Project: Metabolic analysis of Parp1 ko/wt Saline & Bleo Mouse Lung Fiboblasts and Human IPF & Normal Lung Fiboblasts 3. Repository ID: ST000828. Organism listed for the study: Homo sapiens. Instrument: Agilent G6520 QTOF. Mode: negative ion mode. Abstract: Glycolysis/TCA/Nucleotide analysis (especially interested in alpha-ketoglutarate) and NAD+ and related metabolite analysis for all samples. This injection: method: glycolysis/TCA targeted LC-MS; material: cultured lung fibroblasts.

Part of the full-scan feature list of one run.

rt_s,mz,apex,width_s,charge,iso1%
126,383.220,1.4e3,9,-,-
126,897.649,1.4e3,13,-,-
126,696.599,1.3e3,16,-,-
126,721.502,1.2e3,19,-,-
126,835.605,8.9e2,13,-,-
127,620.592,2.8e3,22,1,48
127,642.573,2.7e3,25,1,62
127,733.591,2.7e3,13,-,-
127,633.444,2.1e3,20,-,-
127,384.311,1.2e3,14,-,-
127,616.513,1.1e3,7,-,-
127,374.294,8.3e2,4,-,-
127,801.598,7.6e2,7,-,-
128,660.528,3.0e3,21,-,-
128,671.482,2.2e3,19,-,-
128,445.354,2.0e3,17,-,-
128,613.521,2.0e3,17,-,-
128,554.508,1.9e3,20,-,-
128,562.518,1.8e3,25,-,-
128,590.539,1.7e3,23,-,-
128,723.639,1.7e3,16,-,-
128,541.365,1.7e3,28,-,-
128,834.591,1.4e3,19,-,-
128,641.532,1.4e3,7,-,-
128,712.543,1.3e3,10,-,-
128,607.426,1.3e3,21,-,-
128,636.561,1.2e3,16,-,-
128,401.319,1.1e3,16,-,-
128,360.307,1.0e3,9,-,-
128,619.430,8.8e2,10,-,-
128,634.604,8.2e2,6,-,-
129,647.460,3.5e3,24,-,-
129,358.295,3.1e3,24,-,-
129,464.307,3.0e3,28,-,-
129,674.507,2.8e3,18,-,-
129,719.551,2.3e3,17,-,-
129,443.332,2.2e3,28,1,28
129,386.324,2.1e3,9,-,-
129,592.560,1.9e3,21,-,-
129,329.245,1.5e3,25,-,-
